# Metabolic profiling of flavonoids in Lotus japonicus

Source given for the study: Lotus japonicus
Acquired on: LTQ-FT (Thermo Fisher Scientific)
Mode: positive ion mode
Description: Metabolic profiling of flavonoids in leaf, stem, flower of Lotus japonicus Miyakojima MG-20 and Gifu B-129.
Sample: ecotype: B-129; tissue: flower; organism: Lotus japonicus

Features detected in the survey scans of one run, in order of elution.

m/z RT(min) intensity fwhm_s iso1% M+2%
1139.6627 5.46 1.1e5 14 59 27
336.9503 5.46 4.4e4 8 - -
290.8485 5.49 9.6e4 3 - -
258.8583 5.49 3.1e4 4 - -
507.3126 5.49 2.6e4 6 - -
342.1078 5.51 1.3e5 6 13 -
380.0639 5.51 7.5e4 7 13 19
418.0202 5.51 6.7e4 7 - -
478.0416 5.51 5.2e4 6 - -
515.9979 5.51 4.9e4 6 - -
553.9541 5.51 4.6e4 6 - -
501.9822 5.51 4.4e4 7 - -
637.9164 5.51 3.6e4 7 - -
651.9318 5.51 2.5e4 6 - -
585.9444 5.52 3.2e4 7 - -
669.9065 5.52 2.5e4 7 - -
721.8784 5.52 2.3e4 7 - -
258.8584 5.54 6.8e4 4 - -
292.8466 5.54 4.1e4 5 - -
678.6690 5.57 4.5e4 7 - -
596.7044 5.57 3.8e4 7 - -
434.7463 5.57 2.3e4 7 - -
380.7764 5.59 1.2e5 8 - -
464.7384 5.59 7.9e4 8 - -
594.7067 5.59 7.4e4 8 - -
394.7921 5.59 7.3e4 8 - -
516.7103 5.59 6.9e4 7 - -
646.6784 5.59 6.5e4 7 - -
432.7483 5.59 6.3e4 7 - -
684.6348 5.59 5.6e4 7 - -
344.8184 5.59 5.4e4 8 - -
310.8302 5.59 4.0e4 9 - -
466.7366 5.59 3.7e4 8 - -
716.6251 5.59 3.3e4 7 - -
768.5972 5.59 3.3e4 7 - -
518.7087 5.59 3.0e4 7 - -
686.6330 5.59 2.9e4 7 - -
736.6070 5.59 2.9e4 6 - -
648.6767 5.59 2.9e4 7 - -
426.7824 5.59 2.5e4 7 - -
296.8145 5.59 2.5e4 7 - -
770.5957 5.59 2.5e4 7 - -
548.7005 5.59 2.4e4 7 - -
600.6723 5.59 2.3e4 7 - -
680.6668 5.59 2.3e4 7 - -
258.8584 5.60 8.6e4 5 - -
382.7746 5.60 4.2e4 8 - -
510.7443 5.60 2.4e4 8 - -
280.8196 5.63 9.0e4 3 - -
332.7916 5.63 4.2e4 5 - -
584.6781 5.63 3.8e4 5 - -
394.9832 5.63 3.4e4 6 - -
370.7478 5.63 3.3e4 6 - -
500.7158 5.63 3.2e4 5 - -
586.6757 5.63 3.0e4 6 - -
478.9454 5.63 2.7e4 6 - -
708.5950 5.63 2.4e4 5 - -
698.5650 5.65 2.3e4 4 - -
300.0859 5.66 3.6e4 14 - -
438.7150 5.68 9.7e4 6 - -
354.7529 5.68 8.7e4 6 - -
524.6749 5.68 8.6e4 6 - -
440.7126 5.68 7.0e4 6 - -
270.7910 5.68 6.0e4 6 - -
598.6082 5.68 5.2e4 4 - -
682.5707 5.68 5.1e4 5 - -
356.7501 5.68 4.9e4 6 - -
282.8165 5.68 4.8e4 7 - -
766.5339 5.68 4.6e4 5 - -
514.6458 5.68 4.4e4 5 - -
512.6482 5.68 3.6e4 4 - -
596.6109 5.68 3.5e4 4 - -
272.7878 5.68 3.4e4 6 - -
680.5736 5.68 3.3e4 5 - -
600.6060 5.68 3.3e4 4 - -
684.5683 5.68 3.0e4 4 - -
516.6431 5.68 2.5e4 4 - -
608.6375 5.69 9.0e4 5 - -
366.7798 5.69 8.2e4 7 - -
522.6772 5.69 7.8e4 6 - -
692.5998 5.69 7.8e4 6 - -
606.6399 5.69 7.1e4 7 - -
690.6022 5.69 5.3e4 7 - -
776.5625 5.69 4.7e4 6 - -
282.8180 5.69 4.3e4 5 - -
774.5648 5.69 4.2e4 6 - -
850.4970 5.69 4.0e4 5 - -
610.6352 5.69 3.7e4 6 - -
694.5976 5.69 3.6e4 7 - -
526.6725 5.69 3.5e4 6 - -
356.8363 5.69 2.9e4 4 - -
852.4944 5.69 2.8e4 5 - -
768.5304 5.69 2.7e4 5 - -
778.5598 5.69 2.7e4 7 - -
274.8745 5.69 2.5e4 6 - -
934.4599 5.69 2.5e4 4 - -
862.5239 5.69 2.5e4 5 - -
448.7438 5.71 1.7e5 7 - -
532.7063 5.71 1.4e5 6 - -
616.6686 5.71 1.1e5 6 - -
534.7041 5.71 1.1e5 6 - -
450.7418 5.71 1.0e5 7 - -
618.6664 5.71 9.9e4 5 - -
702.6289 5.71 8.2e4 5 - -
700.6311 5.71 8.2e4 4 - -
786.5918 5.71 5.5e4 4 - -
784.5943 5.71 5.1e4 4 - -
860.5256 5.71 4.4e4 5 - -
870.5541 5.71 4.2e4 5 - -
868.5561 5.71 3.8e4 4 - -
536.7021 5.71 3.3e4 5 - -
944.4884 5.71 3.1e4 4 - -
704.6265 5.71 2.9e4 5 - -
452.7397 5.71 2.9e4 5 - -
620.6643 5.71 2.8e4 7 - -
858.5273 5.71 2.7e4 6 - -
376.8087 5.73 1.2e5 5 - -
626.6977 5.73 1.1e5 4 - -
544.7332 5.73 1.0e5 4 - -
460.7709 5.73 9.5e4 5 - -
710.6605 5.73 7.5e4 3 - -
628.6957 5.73 6.3e4 3 - -
712.6579 5.73 4.7e4 3 - -
794.6223 5.73 4.2e4 3 - -
796.6213 5.73 2.9e4 4 - -
544.8215 5.74 1.0e5 4 - -
618.7551 5.74 3.7e4 4 - -
366.8684 5.74 2.6e4 4 - -
315.9515 5.74 2.5e4 4 - -
302.9894 5.74 2.4e4 6 - -
376.8973 5.76 1.5e5 5 - -
460.8594 5.76 1.2e5 4 - -
378.8953 5.76 5.0e4 4 - -
274.1410 5.76 4.6e4 21 - -
275.1358 5.76 2.4e4 14 - -
553.0974 5.77 9.0e4 3 - -
383.0863 5.77 8.7e4 3 - -
462.9461 5.77 7.7e4 4 - -
622.9285 5.77 5.2e4 4 - -
265.1148 5.79 1.3e5 3 - -
515.1411 5.79 1.1e5 4 - -
719.0063 5.79 1.1e5 4 - -
409.2945 5.79 7.4e4 4 - -
513.0370 5.79 6.4e4 4 - -
550.9933 5.79 5.7e4 4 - -
303.0709 5.79 4.7e4 3 - -
379.9680 5.79 4.4e4 5 - -
549.9789 5.79 3.5e4 4 - -
624.9265 5.79 2.8e4 4 - -
342.0118 5.79 2.7e4 5 - -
358.1868 5.80 5.7e4 5 - -
392.0407 5.80 4.7e4 5 - -
354.0845 5.82 1.4e5 5 - -
303.0716 5.82 9.4e4 4 - -
419.0124 5.83 3.0e4 5 - -
279.1304 5.83 2.5e4 3 - -
381.2614 5.85 6.1e4 6 14 -
355.0434 5.85 3.0e4 4 - -
279.1311 5.86 1.4e5 5 - -
294.2652 5.86 7.4e4 5 - -
317.0872 5.86 4.2e4 6 - -
277.1406 5.86 2.6e4 6 - -
258.1111 5.88 1.4e5 3 13 -
338.2552 5.88 1.4e5 7 13 -
296.2080 5.88 3.6e4 7 - -
331.1029 5.89 5.6e4 7 - -
296.0672 5.89 3.6e4 6 - -
395.2770 5.91 8.9e4 8 18 -
353.2298 5.91 2.9e4 7 - -
300.1297 5.96 2.3e4 3 - -
390.1623 5.97 2.9e4 6 - -
503.2106 5.97 2.6e4 5 - -
489.1949 5.97 2.3e4 8 - -
368.2658 5.99 8.5e4 9 17 -
300.1301 5.99 8.1e4 4 10 -
476.1995 5.99 4.3e4 5 - -
360.1516 5.99 3.2e4 5 - -
295.1147 6.06 3.6e4 5 9 -
328.1251 6.09 1.6e5 7 - -
354.2138 6.09 1.1e5 8 17 -
294.2651 6.10 5.8e4 6 - -
324.1164 6.12 3.4e4 7 - -
262.1296 6.14 1.0e5 4 - -
342.1411 6.14 7.2e4 15 12 -
262.1045 6.14 3.0e4 16 9 -
490.1691 6.14 2.7e4 8 21 -
389.1674 6.15 4.4e4 7 12 -
455.1187 6.17 1.3e5 9 16 7
310.2238 6.17 4.1e4 8 - -
439.1446 6.17 3.3e4 9 - -
262.1296 6.18 1.6e5 5 10 -
652.2336 6.18 8.9e4 15 23 -
357.1409 6.18 5.8e4 9 13 -
666.2498 6.18 2.4e4 10 - -
434.1891 6.20 4.9e4 8 20 -
289.0931 6.20 4.6e4 5 - -
519.1950 6.20 3.8e4 8 16 -
832.2999 6.20 2.6e4 8 33 -
325.1054 6.20 2.4e4 8 - -
472.1686 6.22 8.9e4 8 17 -
